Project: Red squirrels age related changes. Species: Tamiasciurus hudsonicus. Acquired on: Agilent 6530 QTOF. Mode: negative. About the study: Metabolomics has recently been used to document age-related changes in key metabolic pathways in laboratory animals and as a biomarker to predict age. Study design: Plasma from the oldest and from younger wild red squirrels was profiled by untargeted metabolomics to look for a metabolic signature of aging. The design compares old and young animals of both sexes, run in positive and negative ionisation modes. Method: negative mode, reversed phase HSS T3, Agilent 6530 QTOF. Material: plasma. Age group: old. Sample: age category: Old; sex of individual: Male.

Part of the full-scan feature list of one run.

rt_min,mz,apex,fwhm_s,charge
1.57,160.842,1.4e4,25,-
1.60,215.034,3.0e4,11,-
1.61,130.087,9.7e4,10,1
1.62,263.044,1.3e4,12,-
1.63,205.035,2.1e4,4,1
1.71,129.060,4.6e4,10,-
1.77,142.050,1.8e4,4,-
1.82,371.120,2.5e4,6,1
1.85,325.033,1.3e4,38,-
1.87,267.074,6.8e5,8,1
1.87,535.156,3.3e5,4,1
1.87,303.050,1.2e5,9,1
1.87,365.041,2.8e4,11,-
1.87,825.218,2.4e4,4,1
1.88,557.137,5.1e4,6,1
1.88,96.960,1.9e4,17,-
1.90,335.061,2.5e4,15,1
1.97,365.019,3.2e4,6,1
2.01,232.976,2.2e4,8,-
2.21,142.050,1.3e4,5,-
2.24,207.076,1.4e4,9,-
2.26,227.997,1.4e4,12,-
2.28,167.047,3.9e4,11,1
2.34,115.040,1.2e5,14,-
2.46,216.981,2.1e4,11,1
2.47,232.976,1.4e4,14,1
2.48,117.055,2.2e4,12,1
2.48,144.066,1.7e4,5,-
2.50,232.059,2.7e4,9,1
2.51,351.133,1.6e4,7,1
2.56,164.072,3.0e5,8,1
2.57,188.986,1.2e6,9,1
2.60,400.962,8.0e4,7,1
2.69,216.981,1.3e4,12,1
3.00,117.056,3.5e4,12,1
3.00,461.094,1.7e4,8,1
3.13,172.991,5.1e5,6,1
3.38,218.103,1.5e5,5,1
3.38,437.214,1.4e4,3,1
3.39,254.080,1.5e4,4,1
3.60,461.094,1.8e4,4,1
3.61,117.056,7.3e4,12,1
3.62,253.119,3.4e4,4,1
3.67,203.082,5.4e5,7,1
3.67,407.173,1.7e5,5,1
3.67,429.155,4.8e4,6,1
3.67,239.059,3.5e4,7,1
3.68,145.050,5.4e4,5,1
3.69,261.041,1.8e4,8,-
3.71,271.070,1.9e4,10,1
3.92,181.050,7.7e4,5,1
3.94,295.046,1.8e4,16,-
3.97,203.001,5.4e4,6,1
4.03,156.066,2.5e4,9,1
4.09,307.043,3.2e4,16,1
4.10,285.062,7.7e5,14,1
4.10,571.132,4.0e5,4,1
4.10,593.113,5.2e4,5,1
4.18,258.992,1.4e5,25,1
4.20,186.056,1.4e4,5,-
4.35,269.066,9.1e4,11,1
4.38,158.081,1.3e4,8,1
4.44,295.046,2.0e4,10,1
4.46,129.056,4.3e5,8,1
4.48,197.042,1.6e4,10,-
4.63,242.997,1.1e5,22,1
4.87,129.056,4.8e5,9,1
4.87,313.093,2.1e4,5,1
4.88,330.096,1.9e4,8,1
4.92,178.051,9.3e5,8,1
4.92,357.109,8.5e4,6,1
4.92,379.091,4.5e4,7,1
4.92,338.892,2.5e4,8,-
4.92,214.027,2.2e4,8,1
4.92,197.807,1.3e4,8,-
4.93,340.890,2.2e4,8,1
4.93,246.038,1.8e4,10,1
5.06,151.040,1.6e4,5,1
5.15,273.007,4.6e4,19,1
5.17,293.114,4.9e4,10,1
5.37,151.040,1.5e4,8,1
5.46,137.037,2.0e4,5,1
5.46,205.024,1.3e4,6,1
5.47,131.071,1.7e4,5,1
5.65,131.071,8.7e4,6,1
5.66,467.133,6.0e4,5,1
5.66,431.156,4.9e4,5,1
5.66,477.161,2.3e4,5,1
5.72,547.168,1.4e4,5,1
5.76,212.979,4.8e4,7,1
5.76,192.067,4.1e4,6,1
5.76,168.989,3.0e4,6,1
5.76,299.077,2.7e4,9,1
5.83,250.072,4.7e4,9,1
5.83,265.075,1.7e4,7,1
5.87,159.066,2.7e4,7,1
5.90,165.019,2.7e4,5,1
6.12,112.986,1.4e4,220,-
6.39,299.077,1.4e4,11,1
6.48,361.132,1.6e4,6,1
6.53,131.071,2.3e4,7,1
6.60,249.088,2.6e4,7,1
6.65,165.056,2.2e5,5,1
6.66,233.043,1.6e4,6,1
6.73,345.134,1.9e4,6,1
6.82,283.083,2.0e4,7,1
7.03,163.040,3.2e4,6,1
7.16,199.007,1.2e5,7,1
7.21,206.082,1.4e4,12,-
7.22,165.055,2.8e4,6,1
7.32,172.098,5.1e4,6,1
7.54,345.135,6.5e4,5,1
7.55,204.066,1.6e4,6,1
7.65,217.108,2.2e4,5,1
7.66,245.093,2.3e4,9,1
7.86,206.082,6.8e4,5,1
7.88,215.092,1.9e4,6,1
7.88,172.098,1.3e4,5,1
7.99,295.082,1.4e5,6,1
8.09,245.093,6.7e4,6,1
8.36,297.038,1.8e4,6,1
8.38,137.024,7.3e4,10,-
8.38,575.199,1.0e5,4,1
8.44,173.082,1.1e5,5,1
8.61,413.122,3.9e4,9,-
8.64,713.260,1.8e5,5,1
8.64,381.112,1.3e5,7,1
8.65,691.278,1.7e6,5,1
8.65,345.135,1.4e6,6,1
8.65,691.501,1.3e5,3,-
8.67,505.976,1.4e4,6,1
8.76,204.066,7.0e4,5,1
8.79,311.092,3.1e4,6,1
9.06,347.151,1.9e5,5,1
9.06,695.307,2.6e4,4,1
9.06,383.127,2.5e4,5,1
9.06,415.138,1.7e4,5,1
9.33,529.266,3.7e4,5,1
9.50,529.266,2.5e4,5,1
9.54,369.119,1.6e4,5,1
9.70,175.097,1.3e4,6,1
9.73,743.335,2.7e4,4,2
9.73,491.156,1.2e4,5,1
9.76,230.082,1.9e4,5,1
9.85,217.108,1.3e4,5,1
10.13,523.219,1.6e4,7,1
10.17,515.287,2.8e4,5,1
10.31,145.087,1.9e4,6,1
10.31,607.207,1.3e4,6,1
10.38,515.287,3.9e4,5,1
10.64,203.128,2.2e4,5,1
10.65,179.035,3.5e4,6,1
10.70,473.146,1.6e5,5,1
10.94,209.079,3.3e4,6,1
10.94,515.286,1.5e4,5,1
10.94,187.098,6.1e5,5,1
10.94,397.184,2.3e4,4,1
10.94,223.074,1.3e4,5,1
11.12,321.134,1.3e4,5,1
11.23,359.171,2.5e4,5,1
11.23,203.128,2.0e4,5,1
11.32,509.239,1.2e4,5,1
11.33,413.168,1.3e4,11,1
11.39,309.102,4.6e4,7,1
11.49,529.266,2.7e4,5,1
11.58,243.124,1.8e4,5,1
11.64,553.230,9.7e4,5,1
11.64,525.234,2.6e4,6,1
11.67,829.305,4.0e4,6,2
11.69,345.156,2.5e4,9,1
11.69,527.249,1.3e4,6,1
11.76,509.240,5.1e4,5,1
11.92,159.102,2.5e4,6,1
11.94,345.155,1.3e4,6,1
11.99,593.227,1.5e4,7,1
12.12,525.234,1.6e4,10,1
12.24,157.087,1.1e5,9,1
12.25,345.156,4.0e4,5,1
12.28,527.251,8.9e4,5,1
12.32,199.097,1.3e4,5,1
12.40,509.240,1.7e4,6,1
12.46,527.250,6.0e4,5,1
12.46,529.264,1.8e4,5,1
12.62,345.156,5.7e4,5,1
12.64,509.240,1.5e4,5,1
12.70,751.255,3.1e4,11,1
12.71,511.255,2.5e4,5,1
12.71,525.234,1.5e4,7,1
12.73,751.755,2.3e4,11,2
12.78,507.224,6.3e4,5,1
12.86,511.256,4.1e4,5,1
12.92,345.156,1.7e4,5,1
12.93,509.239,1.9e4,5,1
13.11,511.255,6.9e4,5,1
13.14,507.224,2.2e4,5,1
13.17,201.113,2.1e4,6,1
13.18,385.187,4.1e4,5,1
13.20,537.234,1.5e4,5,1
13.28,159.103,1.6e5,6,1
13.28,200.129,2.5e4,5,-
13.60,395.163,2.0e4,5,1
13.64,341.124,1.9e4,6,1
13.66,513.271,9.4e4,6,1
13.70,359.171,2.8e4,5,1
13.73,511.255,1.5e4,6,1
13.75,185.118,5.6e4,5,1
13.80,387.202,1.8e4,6,1
13.87,493.245,4.8e4,5,1
13.92,385.187,1.9e4,5,1
14.01,513.271,8.2e4,5,1
14.03,407.209,2.6e5,5,1
14.04,397.180,1.4e5,5,1
14.06,689.303,4.9e4,7,1
14.06,225.113,1.4e4,6,1
14.12,493.245,1.6e5,5,1
14.12,687.288,5.4e4,8,1
14.30,359.171,8.2e4,6,1
14.35,343.140,2.2e4,5,-
14.37,689.304,9.8e4,6,1
14.37,711.285,1.3e4,7,1
14.47,493.245,1.2e4,5,1
14.50,514.284,2.0e4,8,-
14.50,515.287,1.4e4,6,1
14.50,263.071,1.4e4,6,1
14.55,511.255,1.8e4,9,1
14.62,527.250,1.7e4,5,1
14.77,527.250,1.6e4,7,1
14.81,221.082,2.2e4,5,1
14.84,511.255,7.8e4,6,1
14.86,525.236,2.8e4,5,1
14.97,171.102,1.7e4,8,-
15.04,511.256,4.6e4,7,1
15.08,183.102,7.2e4,9,1
15.09,215.129,3.1e4,5,1
15.13,513.271,7.1e4,5,1
15.21,229.145,3.1e5,5,1
15.21,297.132,2.5e4,6,1
15.26,509.240,2.9e4,9,-
15.36,329.161,1.2e4,5,1
15.49,689.303,1.7e4,7,1
15.61,513.271,5.1e4,10,-
15.61,185.118,3.9e4,5,1
15.61,391.206,1.6e4,5,1
15.62,173.118,2.1e4,5,1
15.66,377.218,2.1e4,5,1
15.71,227.128,1.4e4,5,1
15.80,511.255,4.0e4,10,1
15.86,317.161,1.4e4,5,1
15.89,187.133,1.3e4,5,1
15.92,509.242,1.5e4,8,1
15.93,513.271,8.5e4,10,1
16.00,495.260,2.9e4,5,1
16.00,242.176,2.5e4,5,1
16.03,511.255,5.3e4,5,-
16.03,377.218,2.9e4,5,1
16.05,185.118,3.1e5,6,1
16.05,253.106,1.5e4,4,1
16.06,329.161,5.7e4,5,1
16.06,307.061,4.6e4,24,1
16.06,497.276,5.2e4,5,1
16.07,507.224,1.3e4,5,1
16.19,511.256,2.3e5,5,1
16.19,533.237,1.9e4,5,1
16.20,497.276,9.4e4,5,1
16.21,427.197,1.5e4,6,1
16.41,509.249,1.4e4,9,1
16.49,493.244,1.8e4,5,1
16.52,187.133,1.2e4,5,1
16.68,511.256,4.4e4,5,1
16.70,299.186,2.3e4,4,1
16.86,255.160,1.7e4,5,1
16.92,509.271,1.7e4,33,-
16.95,329.233,3.0e4,5,1
17.00,343.177,3.3e5,5,1
17.00,411.164,2.1e4,6,1
17.01,687.359,1.6e4,4,1
17.03,511.258,1.4e4,7,1
17.11,285.207,1.6e4,5,1
17.12,185.118,3.0e4,9,1
17.14,493.244,2.3e4,6,1
17.23,301.202,1.2e5,5,1
17.30,319.177,6.1e4,5,1
17.49,187.134,4.5e5,5,1
17.50,255.121,2.2e4,6,1
17.54,194.082,4.9e4,6,1
17.58,293.176,2.8e4,5,1
17.63,287.223,9.8e4,4,1
17.70,511.257,2.5e4,6,1
17.71,525.271,2.0e4,5,1
17.74,495.261,4.4e4,5,1
17.85,525.271,2.0e4,5,1
17.92,495.260,2.0e4,5,1
18.02,527.286,2.5e4,7,1
18.12,673.309,3.7e4,8,1
18.15,257.176,1.7e4,5,1
18.31,213.150,1.8e4,5,1
18.32,405.250,2.0e4,5,1
18.33,498.289,1.4e4,9,1
18.38,690.317,1.4e4,96,-
18.39,671.293,3.1e4,25,1
18.50,477.250,3.0e4,6,1
18.51,333.193,3.3e4,4,1
18.55,491.229,1.7e4,6,1
18.57,582.272,2.8e4,11,1
18.58,514.286,9.3e5,9,1
18.58,459.203,1.5e4,5,1
18.68,215.165,2.4e4,5,1
18.77,333.192,7.1e4,5,1
18.77,321.077,3.1e4,5,1
18.79,673.309,9.8e4,10,1
18.82,497.275,2.7e4,5,1
18.98,578.355,1.6e4,6,1
19.07,541.338,2.1e4,5,1
19.09,413.219,4.8e4,5,1
19.11,371.208,4.0e4,5,1
19.19,395.208,2.6e4,5,1
19.25,657.313,1.9e4,8,1
19.27,329.233,1.6e4,5,1
19.29,371.208,8.6e4,5,1
19.39,416.301,1.6e4,5,1
19.46,387.181,3.0e4,6,1
19.57,556.326,2.0e4,4,1
19.67,411.203,2.6e4,5,1
19.68,525.344,8.8e4,4,1
19.68,515.315,2.5e4,5,1
19.69,657.313,1.3e4,8,1
19.72,311.223,1.8e4,5,1
19.74,604.327,1.6e4,5,1
19.81,411.203,5.7e4,5,1
19.86,395.207,2.2e4,5,1
19.86,239.165,1.9e4,4,1
19.88,351.088,5.2e4,5,1
19.88,604.327,1.5e4,5,1
20.01,130.944,1.3e4,139,-
20.02,347.209,4.4e5,5,1
20.02,827.553,4.8e4,4,1
20.02,695.423,2.6e4,4,1
20.02,415.195,2.5e4,5,1
20.03,525.345,4.8e5,5,1
20.03,515.316,1.1e5,5,1
20.03,995.661,3.4e4,4,1
20.07,495.261,1.2e5,5,1
20.16,112.986,1.7e4,610,-
20.23,498.290,1.6e5,11,1
20.24,311.223,2.8e4,6,1
20.33,413.218,1.5e4,8,1
20.34,611.381,2.3e4,5,1
20.36,497.276,2.4e4,7,-
20.39,313.239,3.3e4,5,1
20.41,771.454,3.3e4,4,1
20.42,385.224,3.6e5,5,1
20.42,453.211,1.5e4,5,1
20.53,397.224,3.3e5,5,1
20.53,465.211,2.1e4,5,1
20.53,795.453,1.6e4,4,1
20.62,431.338,1.5e4,4,1
20.65,498.290,3.9e4,13,1
20.68,335.223,1.3e4,5,1
20.70,391.285,2.3e4,5,1
20.75,543.167,3.8e4,5,1
20.80,373.223,2.2e4,5,1
20.88,315.254,3.9e4,5,1
20.89,361.224,4.5e5,5,1
20.89,723.454,3.2e4,4,1
20.89,429.211,2.0e4,5,1
20.93,493.281,2.0e4,6,1
20.97,445.296,1.3e4,4,1
21.03,313.237,1.6e4,6,1
21.08,361.224,1.1e5,4,1
21.29,315.254,3.4e4,4,1
21.29,285.207,2.4e4,4,1
21.35,509.276,6.1e4,4,1
21.45,271.228,2.2e4,4,1
21.47,485.259,2.8e4,16,1
21.47,265.148,1.8e4,18,1
21.52,511.292,3.4e4,4,1
21.53,299.222,1.4e4,4,1
21.54,469.364,1.3e4,3,1
21.56,753.408,9.8e4,7,1
21.56,376.201,7.6e4,7,2
21.56,315.197,2.5e4,4,1
21.57,775.389,1.4e4,7,1
21.59,295.228,1.6e5,3,1
21.59,331.204,1.4e4,4,1
21.61,293.212,1.3e4,4,1
21.62,511.292,3.4e4,4,-
21.64,512.300,8.7e4,4,1
21.69,477.251,2.4e4,4,1
21.70,375.239,5.7e4,4,-
21.71,562.317,3.5e5,4,1
21.71,311.223,1.2e5,3,1
21.71,552.287,4.6e4,4,1
21.71,630.302,1.9e4,4,1
21.71,828.540,1.4e4,3,1
21.75,474.263,5.0e4,3,1
21.78,477.251,2.5e4,4,-
21.80,391.286,1.5e5,4,1
21.80,427.263,2.5e4,3,1
21.80,437.291,1.6e4,3,1
21.80,459.274,1.3e4,4,1
